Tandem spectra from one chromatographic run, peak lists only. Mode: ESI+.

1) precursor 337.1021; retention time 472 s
337.1043:100.0
333.1777:7.1
319.2229:7.5
308.0118:9.0
290.7909:7.1
279.2693:8.2
276.9048:5.6
218.8581:11.6
153.0838:7.9

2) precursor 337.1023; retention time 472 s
337.1039:100.0
335.1760:12.7
304.0052:12.7
233.1215:9.8
115.0882:9.4

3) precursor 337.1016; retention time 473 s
337.1043:100.0
335.2236:11.3
335.1617:8.1
296.9426:4.9
154.9323:11.0
103.0565:6.7
95.0487:9.9

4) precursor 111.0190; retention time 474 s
101.0069:100.0
91.0057:84.6

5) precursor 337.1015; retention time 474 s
334.3934:75.9
313.0480:82.8
241.2463:100.0
236.0288:65.5

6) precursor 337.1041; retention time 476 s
337.1052:100.0
335.2582:5.7
333.2156:2.4
320.2785:4.2
319.2991:8.3
299.1410:5.7
258.8672:6.0
238.7851:1.8

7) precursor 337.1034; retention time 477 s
337.1053:100.0
335.1991:10.4
332.7425:4.3
293.0953:6.4
245.8432:11.1
201.8581:7.9
183.1653:6.4
175.2004:4.3
173.1556:7.1

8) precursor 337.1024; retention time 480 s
337.1040:100.0
319.2061:10.5
166.1935:2.9
137.0623:9.1

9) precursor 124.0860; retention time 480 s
124.1126:16.1
124.0860:100.0
124.0348:14.3
123.0917:21.1

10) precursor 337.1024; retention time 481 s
337.1036:100.0
335.2155:14.4
335.1722:11.0
290.0721:16.7
273.8814:13.4
197.0766:14.4

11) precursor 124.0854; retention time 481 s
124.0862:100.0
83.9878:13.9

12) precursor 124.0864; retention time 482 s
124.0849:100.0
124.0367:18.3
123.0540:21.4

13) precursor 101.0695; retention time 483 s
101.0687:100.0
100.1102:30.3

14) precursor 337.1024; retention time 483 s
337.1027:100.0
335.2204:10.2
335.1774:8.9
319.2979:9.8
319.0559:6.7
275.2307:8.0
274.9599:2.7
273.7262:9.3
261.8611:8.4
162.0575:10.2

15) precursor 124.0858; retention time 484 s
124.1478:20.3
124.0881:100.0

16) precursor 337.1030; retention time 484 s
337.1042:100.0
335.2060:9.5
335.1805:8.2
302.8784:6.6
221.1447:9.1

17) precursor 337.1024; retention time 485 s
337.1042:100.0
335.1733:7.8
334.8343:8.1
320.2526:6.4
316.0327:4.1
267.0885:8.8
198.1348:4.7

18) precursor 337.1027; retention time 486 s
337.1059:100.0
335.2646:8.7
335.1880:6.1
281.1334:11.2

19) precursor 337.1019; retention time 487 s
337.1037:100.0
335.3048:6.7
319.2308:8.8
310.1482:5.4
296.2986:14.6
276.8259:5.0

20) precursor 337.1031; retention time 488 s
337.1040:100.0
335.1791:9.9
297.0911:9.1
234.1208:9.1
127.0786:6.7

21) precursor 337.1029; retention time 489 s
337.1056:100.0
335.1847:8.1

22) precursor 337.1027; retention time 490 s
337.1057:100.0
335.1964:8.2
313.9796:5.3
304.8752:5.3
303.1668:9.8
271.2055:7.8
183.8642:11.8

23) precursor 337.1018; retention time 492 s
337.1055:100.0
335.2285:8.0
226.0945:6.1
190.8999:7.2
99.0809:13.7

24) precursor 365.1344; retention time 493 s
365.1311:100.0
362.3705:6.9
359.8501:12.8
345.7969:8.0
305.1393:9.0
243.0968:10.6
233.1740:10.1
173.1582:10.6
116.1121:11.7
105.0334:17.0

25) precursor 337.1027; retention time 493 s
337.1043:100.0
281.1402:4.4
279.1502:8.5
201.1203:6.4
181.0208:7.8
165.1604:7.5

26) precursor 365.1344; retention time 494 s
365.1353:100.0
363.1782:9.7
325.8076:11.4
228.8847:13.6

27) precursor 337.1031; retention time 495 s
337.1044:100.0
335.1841:16.0
334.8635:9.3
293.2008:5.2
257.0721:6.7

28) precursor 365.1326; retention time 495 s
365.1361:100.0
363.2918:10.7
363.1768:17.6
360.3636:6.9
319.1556:12.0
253.8792:14.5
226.9213:10.7
209.1217:20.1
197.0541:18.9
181.9810:13.2
180.9241:17.6
175.1316:18.9
173.1527:16.4

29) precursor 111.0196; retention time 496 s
109.0176:43.8
100.0117:100.0

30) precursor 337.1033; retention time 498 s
337.1023:100.0
335.1764:5.7
321.3113:7.9
321.1472:4.5
258.8596:6.4
196.0738:10.9
129.0547:7.9
108.0817:8.3

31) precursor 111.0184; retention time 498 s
100.0104:72.9
91.0075:100.0
74.9426:75.7

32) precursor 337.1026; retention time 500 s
337.1039:100.0
335.2199:7.1
335.1798:10.7
335.0995:8.3
321.2719:4.8
300.8606:11.1
225.0886:7.1
199.9352:7.5

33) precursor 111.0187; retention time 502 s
100.0124:100.0
98.0050:47.1
88.0042:58.8

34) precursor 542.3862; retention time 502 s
524.3859:7.0
487.3387:6.2
485.3537:6.0
429.2755:7.6
405.3300:7.6
388.2689:6.2
371.2365:9.5
369.2575:7.0
367.2915:5.4
363.7468:5.6
347.2305:6.6
328.2666:6.8
311.2249:5.6
307.2169:6.0
291.2119:9.1
279.2259:7.0
273.2074:9.7
249.2076:11.6
234.1749:5.4
233.1736:31.0
231.1936:10.5
214.1512:7.0
210.1549:6.2
185.1411:7.2
175.1291:30.0
174.1552:6.4
173.1531:100.0
157.1213:6.0
157.1014:5.4
135.1034:5.8
117.0908:48.6
116.1194:8.5
115.1108:38.8
101.0972:9.3
99.0720:7.9
81.0293:6.0

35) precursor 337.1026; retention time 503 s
337.1029:100.0
335.1802:5.4
322.2975:8.7
321.3235:6.3
318.2027:5.1
304.3009:8.7
303.3008:5.1
254.2505:5.4
207.2236:6.9
189.0056:6.9
153.1627:7.8
153.1257:10.8
139.1449:7.8
125.1215:9.3
123.1158:6.3
115.0948:7.8
114.0907:3.0
111.0859:6.3
109.1049:14.5
97.1121:7.8
96.0845:9.6

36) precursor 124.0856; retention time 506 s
124.0874:100.0
124.0302:9.0
123.0932:23.8
123.0478:7.6

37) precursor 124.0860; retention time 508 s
124.0872:100.0
87.8944:9.4

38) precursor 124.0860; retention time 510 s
124.1167:4.1
124.0861:100.0
124.0377:7.8
123.0938:10.8

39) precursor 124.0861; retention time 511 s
124.0868:100.0
106.0686:15.1

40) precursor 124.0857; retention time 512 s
124.0866:100.0
104.9927:7.5

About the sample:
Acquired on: maXis
Run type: blank
Method: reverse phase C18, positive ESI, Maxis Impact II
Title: Lululemon clothes study
Tags: clothes, beauty
